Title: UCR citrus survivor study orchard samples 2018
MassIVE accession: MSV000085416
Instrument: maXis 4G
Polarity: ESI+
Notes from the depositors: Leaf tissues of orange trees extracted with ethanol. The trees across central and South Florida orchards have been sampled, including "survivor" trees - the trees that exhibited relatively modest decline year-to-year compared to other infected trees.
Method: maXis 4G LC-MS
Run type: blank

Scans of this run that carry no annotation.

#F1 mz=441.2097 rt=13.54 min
81.0720 11
117.9591 11
121.0648 17
122.0657 12
123.0428 100
125.0985 12
133.0625 17
137.0540 15
164.0798 25
180.0656 10
181.0846 30
191.0835 15
195.1026 11
201.0144 10
208.1060 20
211.0925 10
237.1064 36
237.1434 12
238.9198 12
252.1302 17
253.1107 11
266.1899 15
267.1221 21
293.1364 16
309.1310 11
309.1848 11
314.9957 12
329.1748 12
369.1913 19
380.2326 14
391.1848 13
396.3597 12
407.2168 13
438.1437 11
439.1972 33
439.2313 52

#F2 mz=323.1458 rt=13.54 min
123.0437 11
123.1200 10
124.0495 14
135.0789 11
137.0548 10
138.0635 10
139.0299 12
163.0718 8
164.0829 19
165.0833 7
177.1264 14
181.0827 11
193.0820 9
209.0719 8
215.8938 15
250.1490 7
251.9158 19
259.8979 8
262.1146 7
263.1593 13
265.1048 42
265.1376 7
267.1187 5
277.1446 8
305.1405 8
305.1721 13
321.0893 12
321.1827 20
321.2467 25
321.3238 13
323.1484 100

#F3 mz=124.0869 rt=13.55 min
116.9703 22
124.0873 100

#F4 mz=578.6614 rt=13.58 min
97.0440 5
119.0874 11
122.0667 7
123.0408 11
134.1026 7
139.0719 6
165.0552 5
183.0481 5
196.0612 5
224.0435 5
237.1057 5
239.2417 5
247.1283 7
263.1930 6
266.2987 5
270.0603 6
270.1365 6
281.2929 7
296.2587 5
298.3474 5
307.1590 6
308.2885 6
312.2901 5
328.9889 6
336.2929 7
367.1813 8
412.1912 7
425.2490 7
432.2776 6
461.2498 5
562.3634 5
562.5883 7
575.3010 14
575.4377 7
576.6410 6
578.6555 100

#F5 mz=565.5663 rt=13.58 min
88.0511 15
138.0627 12
150.1046 13
175.1106 15
181.0835 31
210.1591 14
211.2016 12
239.1219 15
251.1340 12
279.1093 13
282.2778 95
283.2776 24
284.2939 35
299.3009 13
309.3305 25
310.3159 93
311.2994 19
311.3270 16
312.3319 13
321.2324 12
325.1638 14
327.3362 13
328.8446 14
329.2060 18
351.1977 12
405.2977 18
422.9888 15
431.3512 14
491.2680 12
501.9550 15
531.4990 13
539.7750 17
546.3975 13
563.3516 29
563.3990 17
565.5619 100

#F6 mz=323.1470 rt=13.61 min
123.0439 33
123.0883 12
139.1130 12
145.0065 4
151.0767 11
165.0877 9
177.0961 14
183.0499 7
189.9264 9
207.1371 11
217.1144 16
221.1499 13
224.1855 11
235.1316 9
237.1039 19
243.8914 15
245.0991 9
246.1061 10
261.1155 9
264.1873 12
265.1041 14
265.1410 8
267.1217 8
278.1933 14
288.9179 8
304.1223 15
321.1280 11
321.1682 19
321.2373 9
323.1432 100

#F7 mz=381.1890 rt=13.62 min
110.0670 19
122.0340 18
123.0409 54
123.0801 22
137.0572 40
165.0526 20
179.0615 36
181.0852 28
182.0854 16
193.0825 34
195.1002 16
197.0801 17
198.0832 18
204.8747 17
205.0860 19
209.0834 23
211.1303 17
212.7573 17
217.1268 31
224.0999 17
237.1082 17
249.0710 19
249.1172 22
250.2273 20
253.1119 17
280.1650 16
293.1675 35
309.1260 26
319.1879 20
321.1367 22
323.1519 21
379.1633 43
379.2133 36
379.2529 28
379.3271 19
381.1854 100

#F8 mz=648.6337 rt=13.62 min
97.1030 10
121.0658 12
163.1057 8
184.2068 7
236.2349 9
250.2451 8
251.1243 8
254.2427 9
256.0650 7
261.1497 8
262.2508 26
264.2692 100
265.2452 9
265.2728 13
266.2791 22
268.2643 11
282.2742 31
284.2996 11
357.1455 8
376.3934 17
377.3965 12
378.4075 18
379.4139 8
394.4092 18
396.4218 8
397.4252 14
476.4291 7
500.4605 8
630.6254 21
632.6344 29
633.6267 9
634.6406 13
645.4962 13
646.5531 7
646.6474 11
648.6248 22

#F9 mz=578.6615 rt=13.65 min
83.0854 9
85.1016 20
113.0572 10
123.0826 11
139.1116 10
163.0734 9
164.0827 9
207.0990 9
209.1976 13
219.1344 10
251.1381 11
265.1385 9
266.2773 9
281.2976 9
289.2252 9
291.1198 10
296.3281 21
311.2939 16
313.1585 11
314.3420 16
315.1948 10
315.3411 12
326.3780 19
330.3158 12
337.1647 9
376.2531 13
400.2645 11
534.9918 10
535.9443 9
562.6239 11
564.5561 9
575.3935 19
576.2945 11
576.3820 9
576.4229 9
578.6592 100

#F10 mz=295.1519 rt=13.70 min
102.0550 10
120.9304 7
121.0638 7
123.0417 6
123.0815 16
125.0149 11
135.0780 11
140.0654 8
141.9768 12
143.0882 9
165.0938 6
167.0326 14
177.0897 13
179.0682 61
182.0853 11
186.1559 8
191.0392 8
195.1044 10
203.9903 10
223.0915 10
233.9450 8
235.0965 11
237.1061 51
238.1098 11
239.0936 8
275.2119 12
277.1135 16
278.1583 14
293.1623 19
293.2497 13
295.1541 100

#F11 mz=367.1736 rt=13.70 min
77.0045 12
81.0693 10
97.0635 11
121.0639 11
123.0050 11
123.0403 20
123.1444 12
125.9916 11
137.0547 16
144.9782 12
163.0723 13
209.0726 32
214.1181 13
215.1839 17
217.0854 11
220.1095 12
223.0968 13
226.1335 14
235.1355 15
237.1069 41
238.1120 12
248.1444 12
252.1046 12
256.1238 13
267.1306 12
276.1705 12
279.1158 14
281.1036 16
307.1433 15
308.1247 14
308.1570 13
345.1189 12
351.2678 13
365.1569 22
365.2006 66
367.1712 100

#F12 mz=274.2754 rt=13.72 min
106.0876 5
132.9928 5
135.9209 3
191.9770 4
217.0814 3
253.9078 5
256.2626 12
274.2767 100

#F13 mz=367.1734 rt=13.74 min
80.0266 12
93.0332 10
95.0331 11
123.0388 35
135.0874 15
137.0107 12
137.0393 11
137.0576 34
148.0837 10
168.0390 11
177.1577 10
179.1167 13
181.0841 33
183.0603 12
186.0530 14
199.1469 10
209.0725 16
223.0942 11
235.1240 9
237.1147 59
238.1139 13
251.0876 18
251.1279 22
263.2095 11
269.0817 12
307.1141 22
307.2219 9
319.1568 11
321.7763 14
332.3347 11
337.1346 11
365.0959 12
365.1519 15
365.2271 28
365.2755 10
367.1719 100

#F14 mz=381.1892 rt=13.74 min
115.0759 17
121.0603 20
123.0418 31
123.0797 16
125.0249 31
137.0577 16
163.0723 57
177.9960 14
179.0676 22
179.1113 21
191.0700 14
193.0853 28
194.0868 13
195.1021 48
208.0911 16
209.0458 15
209.0729 18
221.1065 18
223.0622 16
223.0954 15
235.1338 47
239.1233 18
251.1259 18
260.1022 15
267.0816 15
296.1652 16
301.1427 14
307.1078 24
319.0839 16
322.1668 16
363.2007 14
379.1743 97
379.2023 80
379.2445 60
379.2836 16
381.1932 100

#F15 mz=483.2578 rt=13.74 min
121.0618 29
123.0396 76
125.0256 17
137.0593 23
139.0741 26
153.0908 15
154.0572 18
157.0982 15
165.0551 15
169.0574 20
181.0813 31
182.1280 16
205.1194 16
223.0945 21
233.1468 15
237.1100 18
244.0902 15
253.1414 22
267.1151 27
277.1400 31
279.1129 17
283.1089 19
293.1801 33
295.1526 15
297.1744 18
309.1774 17
311.3539 15
319.1623 18
368.1871 22
441.3049 18
450.3326 27
464.4433 23
480.2664 20
481.2007 30
481.2475 73
483.2614 100

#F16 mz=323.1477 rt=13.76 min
123.0389 10
135.1173 8
137.0421 11
137.0567 9
150.0889 7
163.1495 8
169.0465 11
175.9868 12
182.0389 11
191.0646 11
191.1001 8
193.0493 8
193.0845 21
209.0861 10
220.8692 12
230.8750 9
235.1269 9
236.1047 9
237.1118 8
238.1471 12
241.8873 9
243.1389 7
247.8818 9
261.1367 9
261.1841 7
261.8875 8
263.1406 12
265.1139 21
277.1476 12
279.1384 11
286.1849 12
306.2130 6
321.1302 9
321.1675 41
321.2082 10
323.1486 100

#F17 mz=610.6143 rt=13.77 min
84.0803 9
121.0666 8
137.0556 16
151.0319 9
179.0694 9
183.0746 11
193.0889 8
197.0784 15
250.2428 12
268.2661 25
281.1094 8
294.8298 8
326.3454 10
328.1868 8
329.1601 9
339.1791 8
339.2314 10
350.3735 8
354.3717 9
368.3852 25
369.4030 13
371.1231 8
383.4087 12
447.2385 11
481.2593 8
485.0901 10
510.8723 8
565.5490 10
590.5967 9
592.6151 14
607.3008 10
607.5385 8
607.5735 9
607.6915 9
608.5961 19
610.6170 100

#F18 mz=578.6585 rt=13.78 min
75.0426 6
95.0846 6
109.1045 6
144.9809 5
147.1187 5
165.1146 5
181.0840 4
205.0992 5
219.1080 5
232.1767 5
236.2059 5
256.2127 5
267.1678 4
293.1718 6
296.3352 8
299.1310 4
308.1961 6
312.1848 5
326.3746 5
327.3929 5
389.3134 5
402.2148 5
436.4503 6
475.3863 4
531.0405 7
537.4042 4
556.9921 4
561.5740 4
562.5707 5
566.5345 5
575.2448 5
575.3369 9
575.4296 5
576.4727 4
576.5446 5
578.6628 100

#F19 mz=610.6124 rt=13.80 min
85.0991 8
97.0960 8
107.9639 7
121.0635 11
122.9924 8
123.0397 32
137.0568 8
142.9768 7
177.0872 10
197.0743 10
197.1948 8
209.0742 8
253.1133 12
254.2469 13
278.2943 10
279.1591 8
282.2796 12
283.2691 9
309.1306 9
310.3382 9
336.3622 9
350.3783 24
354.3774 14
355.3795 9
364.4060 13
367.2048 7
368.3880 14
374.3882 7
382.3542 8
438.9912 8
439.2288 8
479.1974 8
592.6117 15
607.4241 9
608.6934 8
610.6212 100

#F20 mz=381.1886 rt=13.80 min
95.0737 18
121.0668 45
123.0418 100
137.0571 74
141.0957 19
150.0649 41
152.0775 19
164.0820 40
167.1432 19
169.0488 26
170.0504 21
175.1342 18
178.0615 16
191.0694 17
192.8253 19
195.0935 18
207.0609 16
209.0774 20
223.1304 16
226.0696 22
233.1528 18
235.0978 17
238.0762 16
249.1112 19
254.1243 25
293.1385 19
295.1542 28
296.1527 16
321.1696 54
323.1441 16
334.1643 19
351.1636 19
364.2962 21
379.1662 46
379.2114 67
379.2520 29

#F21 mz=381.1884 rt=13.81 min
81.0313 10
93.0310 10
97.0632 10
115.0775 11
123.0417 38
137.0562 11
137.0954 9
141.0913 9
149.0601 12
151.0422 10
153.0945 12
157.0821 11
163.0708 9
164.1161 10
181.0860 10
192.0616 9
195.0610 10
207.0912 9
209.0745 20
221.0832 9
223.0998 9
237.1079 9
249.1065 16
251.1287 14
251.1527 11
271.1251 11
295.1399 10
307.2020 11
324.1610 11
352.1327 10
355.9682 11
379.1747 24
379.2051 17
379.2432 15
379.2959 17
381.1873 100

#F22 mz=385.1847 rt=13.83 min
95.0467 35
109.1005 41
118.0312 29
121.0651 46
122.0671 38
123.0443 84
123.1139 36
137.0266 36
137.0548 35
139.0722 41
150.0639 30
179.0714 95
179.1105 62
184.0683 37
185.1216 35
193.1215 42
195.0944 36
196.0680 37
197.0791 92
197.1153 67
198.1818 44
237.1144 41
255.1223 44
265.1442 45
275.1605 30
295.1473 33
296.1595 33
311.1526 30
365.2646 35
367.2307 30
379.3745 38
382.2527 43
383.1702 100
383.2063 89
383.2450 69
383.4060 31

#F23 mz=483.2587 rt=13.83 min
80.0226 17
103.0358 16
109.0991 20
123.0435 30
123.1075 17
125.0188 17
133.0531 17
152.1118 24
156.0973 27
164.0799 20
174.9892 17
179.0707 31
181.0503 27
183.0996 22
189.0082 16
193.0803 30
197.0719 19
198.0545 16
198.9776 17
221.1173 17
235.1310 18
237.1095 58
277.1420 23
293.1398 23
295.1158 22
295.1483 33
309.1678 33
353.1599 18
353.1986 38
362.2701 16
377.2238 22
404.2223 18
437.0961 17
481.2377 68
481.3417 17
483.2544 100

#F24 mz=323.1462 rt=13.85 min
93.0683 39
119.0843 40
123.0424 100
124.0875 29
131.0647 34
141.0182 54
152.0829 33
159.1202 61
161.1249 25
167.0315 31
169.0427 40
184.0997 49
205.0855 38
209.0842 39
233.8983 31
237.1109 24
247.0965 54
261.8893 22
262.1849 42
263.1103 33
263.9898 37
264.7708 27
265.1767 42
276.1479 31
283.1133 21
284.2912 51
302.0058 29
305.2952 52
307.1028 27
317.2556 39
321.1295 100
321.1703 99
321.2011 85
321.2987 30

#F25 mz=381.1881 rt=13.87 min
83.0850 12
123.0417 26
151.0763 9
163.0672 10
165.0492 10
169.0480 20
179.0719 23
181.0811 10
195.0966 10
197.0863 9
207.1028 22
209.0760 14
214.0532 9
221.1146 13
237.1055 17
242.1379 11
249.1913 12
252.0946 10
253.0976 12
288.2701 12
293.1957 17
310.1286 10
320.1522 10
321.1706 38
323.1436 10
325.1526 15
326.1435 13
335.1660 12
338.3326 10
339.1516 13
349.3009 12
350.8215 10
379.1295 30
379.1729 48
379.2100 41
381.1824 100

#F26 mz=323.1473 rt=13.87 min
97.0665 15
111.0773 5
123.0243 10
123.0429 12
124.0863 10
135.0787 11
150.0672 8
155.1042 8
165.0498 6
166.0577 11
166.9987 12
179.0712 8
194.8863 11
205.1187 7
209.0105 4
209.0815 24
220.8664 9
230.0017 6
235.1286 23
237.1219 14
243.0541 10
247.8778 8
253.1333 10
261.1989 9
264.1239 9
265.1016 9
266.1454 11
280.2101 8
289.1750 12
301.2379 9
306.2747 4
321.1303 9
321.1671 21
321.1952 29
321.2550 17
323.1499 100

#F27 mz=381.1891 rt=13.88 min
80.0215 8
97.0633 9
123.0411 8
123.0827 8
125.0582 9
131.0759 9
135.0772 12
137.0580 22
160.9929 13
163.0725 9
178.0954 18
181.0867 12
195.0946 8
209.0816 29
211.0674 11
211.1387 8
223.0972 15
237.1202 13
249.0614 9
253.1145 9
253.1395 9
278.1975 13
279.1180 9
287.1705 8
294.1422 9
295.1526 15
297.1746 10
305.1297 9
321.1643 14
322.1378 8
347.1948 9
357.2163 9
375.7727 9
379.1703 48
379.2067 17
381.1865 100

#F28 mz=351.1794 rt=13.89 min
99.0852 12
123.0449 17
137.0297 11
138.0699 10
158.9899 11
165.0466 21
166.0572 9
177.0856 10
181.0499 12
181.0847 19
183.0636 11
191.1007 9
191.1403 11
223.1055 14
233.1135 10
235.1695 11
237.1129 37
263.1248 9
265.1001 9
279.1198 14
280.0877 10
281.1021 12
284.1569 9
290.1440 14
291.1606 16
292.1971 10
293.1353 9
293.2293 9
294.1381 11
295.1232 23
295.1521 22
307.1522 14
313.3415 9
349.1575 18
349.2066 24
351.1799 100

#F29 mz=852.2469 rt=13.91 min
83.0874 11
149.0452 12
155.0746 11
195.1026 12
222.0885 16
223.0626 44
225.0397 36
226.0466 18
250.9780 13
266.9998 18
281.0482 22
282.0483 28
283.0479 29
285.0099 55
286.0197 13
299.0638 43
300.0614 22
332.1954 12
355.0703 85
356.0736 33
357.0754 15
359.0267 38
360.0330 17
361.0312 22
371.1015 100
372.1000 50
373.0978 31
429.0910 26
430.1013 19
445.1223 68
446.1287 17
447.1261 13
808.0013 84
809.0090 17
849.8326 16
850.0342 18

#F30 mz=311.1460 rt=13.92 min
85.0678 8
101.0256 9
121.0626 16
123.0063 7
123.0408 12
137.0460 12
154.1129 9
157.0947 7
179.0747 12
181.0464 12
181.0826 62
182.0848 6
183.0637 20
193.0883 15
193.1264 9
195.1001 7
195.1402 7
196.0687 7
209.1163 10
223.1340 6
237.0356 9
237.1092 26
238.1110 9
239.1238 8
239.1965 10
251.0780 7
253.1033 10
256.2657 6
256.9058 9
271.0660 9
281.0928 8
305.9099 9
309.1313 43
309.1723 37
309.1984 19
311.1493 100

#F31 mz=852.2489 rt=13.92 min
169.0526 17
177.0844 12
182.9670 12
197.0730 12
207.0318 14
223.0729 14
225.0461 27
247.9309 14
266.9988 31
268.9828 12
281.0469 15
285.0080 23
286.0036 12
297.0866 30
299.0640 33
300.0638 14
313.2162 12
341.0130 19
355.0705 60
356.0754 25
359.0321 20
360.0291 15
361.3037 12
371.1009 100
372.0967 52
429.0885 12
445.1151 38
446.1238 22
447.1044 15
503.1076 15
808.0074 76
831.8585 13
835.6423 14
835.6987 16
848.7010 13
850.6663 15

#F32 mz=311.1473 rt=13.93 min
97.0633 6
107.0451 5
115.0752 11
123.0438 22
125.0209 5
125.0900 6
137.0596 8
163.0742 11
172.1412 5
175.1121 8
179.0745 9
181.0874 11
183.0690 5
183.1721 7
191.0631 5
193.0871 8
195.0629 5
195.0984 11
207.1001 5
209.1542 5
235.0786 6
237.1091 12
239.1232 10
248.9606 7
249.1125 5
251.1215 13
265.0984 5
268.1179 5
284.1760 5
292.0974 5
294.1392 6
295.1122 7
304.9962 7
309.1332 63
309.3049 5
311.1497 100

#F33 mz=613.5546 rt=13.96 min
85.0655 5
151.0752 8
193.1244 5
195.0980 7
197.0795 5
225.0742 6
227.0883 5
239.0894 4
253.1444 9
267.1280 7
277.1376 4
285.0052 5
290.1132 5
293.1779 10
293.2116 5
307.1861 7
311.1482 18
314.3051 4
329.1699 10
363.1835 8
364.3920 4
367.0450 5
368.3621 4
369.1393 5
381.1877 4
406.2239 6
419.9950 5
433.0159 5
499.3342 5
527.2151 4
610.4387 5
610.6119 48
611.3237 8
611.5302 8
611.6192 30
613.5505 100

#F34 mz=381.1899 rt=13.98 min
80.0219 9
95.0109 8
97.0628 9
121.0610 7
123.0411 7
149.0592 8
153.0484 18
181.0819 13
183.8988 7
186.0847 11
195.0975 10
197.0790 9
207.0958 7
209.0786 18
217.1228 7
225.1550 8
237.1166 20
245.0294 11
253.1358 18
281.1503 10
295.1518 19
303.1257 8
303.1541 7
309.1353 10
319.2324 9
320.2302 12
321.1393 19
321.2215 13
322.2112 8
328.2647 8
333.1673 9
338.3208 10
364.2525 11
379.1558 23
379.2479 13
381.1869 100

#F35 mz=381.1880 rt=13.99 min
93.0713 11
112.0746 10
123.0474 10
137.0548 9
151.1525 10
153.0889 8
165.0491 11
170.0079 9
179.0944 8
193.0864 16
195.0713 8
197.0889 9
205.0793 10
206.1235 9
208.1150 9
209.0759 36
223.1349 9
233.0803 10
233.1131 9
237.1046 11
247.1764 9
249.1395 12
251.0853 8
251.1228 9
253.1035 15
291.1493 9
292.2107 10
318.1774 9
322.1691 11
323.1201 8
325.1687 9
358.6846 8
365.3462 10
379.1840 35
379.3187 10
381.1862 100

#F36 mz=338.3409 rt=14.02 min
84.0856 16
119.0844 10
121.1042 12
125.1329 13
128.1050 13
137.0600 12
149.1352 12
151.0365 13
153.1292 14
181.0804 10
181.1577 15
185.0801 14
191.0626 14
191.0917 14
193.0847 12
194.9954 16
197.0504 11
205.0787 11
205.2060 16
207.0965 11
209.0739 19
223.2007 10
238.1177 10
261.1133 12
263.1327 20
267.0868 10
278.1428 15
279.1193 36
283.1173 17
303.3070 24
319.1558 10
321.3092 29
331.9874 11
336.1951 29
336.2272 17
338.3444 100

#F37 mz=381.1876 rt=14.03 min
99.0771 9
108.0590 12
123.0407 25
137.0580 17
153.0169 12
177.0907 14
179.0657 18
181.0703 10
191.1464 11
193.0857 21
195.1040 10
213.1139 12
235.1268 14
235.1617 11
237.1148 10
249.1105 13
249.1731 12
263.1549 12
263.1954 12
269.1194 12
279.1735 13
291.1556 11
293.1974 11
294.1384 12
307.1531 12
319.2018 12
321.1697 15
323.1415 12
331.9874 12
345.3043 13
361.2146 10
379.1768 31
379.2028 27
379.2393 20
379.2798 14
381.1912 100

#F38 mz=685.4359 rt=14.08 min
682.6786 1
685.4367 100

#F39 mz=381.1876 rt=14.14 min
80.9470 12
119.0807 9
121.0600 9
123.0415 22
137.0547 10
148.0478 10
169.0518 14
181.0843 10
193.0846 14
194.0912 12
195.1010 9
196.0746 18
210.0763 10
223.0984 18
235.1349 16
237.1045 10
239.0848 10
242.1549 12
251.0855 15
251.1665 11
253.1025 14
265.0977 10
269.1306 10
270.0622 10
275.1621 10
280.1635 11
305.2062 11
307.1486 10
309.1167 13
321.1464 12
321.1687 20
351.1706 18
379.1313 14
379.1675 24
379.2083 33
381.1866 100

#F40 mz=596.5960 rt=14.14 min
99.0433 10
122.0326 11
123.0399 22
123.1170 22
124.0852 10
135.0765 10
138.0597 11
151.1143 10
211.1919 11
221.1345 12
249.1102 21
253.1014 16
256.2649 30
265.0958 10
279.1534 12
283.2728 9
296.1601 11
296.3257 11
310.3078 19
311.1145 9
311.3008 18
312.3202 29
322.3484 12
340.3576 21
341.3546 15
354.3717 11
363.1381 14
368.3966 24
413.1725 10
549.2365 11
580.3478 11
593.3052 20
593.4523 10
593.5997 11
594.2818 12
596.5972 100
